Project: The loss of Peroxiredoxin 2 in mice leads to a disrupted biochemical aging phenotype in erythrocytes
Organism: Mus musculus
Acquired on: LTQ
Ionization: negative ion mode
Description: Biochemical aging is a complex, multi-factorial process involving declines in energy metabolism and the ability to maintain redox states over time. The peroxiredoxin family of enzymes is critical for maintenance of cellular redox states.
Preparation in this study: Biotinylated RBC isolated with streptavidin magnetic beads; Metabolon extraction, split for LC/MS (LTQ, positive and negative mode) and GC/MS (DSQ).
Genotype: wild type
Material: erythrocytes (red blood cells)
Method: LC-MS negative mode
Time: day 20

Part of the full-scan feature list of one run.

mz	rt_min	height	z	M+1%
593.6	0.69	2.3e4	-	-
482.4	0.69	2.1e4	-	-
522.6	0.69	2.1e4	-	-
572.5	0.69	2.1e4	-	-
573.8	0.69	2.0e4	-	-
665.0	0.69	2.0e4	1	62
679.2	0.69	2.0e4	1	38
189.1	0.69	2.0e4	-	-
510.5	0.69	1.9e4	-	-
621.4	0.69	1.9e4	-	-
804.4	0.69	1.8e4	-	-
681.7	0.69	1.7e4	-	-
596.5	0.69	1.7e4	-	-
519.6	0.69	1.7e4	-	-
671.5	0.69	1.7e4	-	-
566.2	0.69	1.7e4	-	-
272.9	0.69	1.7e4	-	-
644.0	0.69	1.6e4	1	64
567.2	0.69	1.6e4	-	-
551.6	0.69	1.6e4	-	-
652.7	0.69	1.6e4	-	-
502.1	0.69	1.5e4	-	-
568.2	0.69	1.5e4	-	-
524.7	0.69	1.4e4	-	-
397.7	0.69	1.3e4	-	-
212.9	0.70	5.8e4	-	-
184.2	0.70	3.4e4	-	-
382.4	0.70	2.4e4	-	-
615.7	0.70	2.4e4	-	-
512.7	0.70	2.4e4	-	-
491.7	0.70	2.4e4	-	-
427.7	0.70	2.3e4	-	-
391.8	0.70	2.2e4	-	-
833.9	0.70	2.0e4	-	-
556.6	0.70	1.9e4	-	-
493.8	0.70	1.8e4	-	-
437.6	0.70	1.8e4	-	-
558.2	0.70	1.7e4	-	-
675.1	0.70	1.7e4	-	-
579.1	0.70	1.7e4	-	-
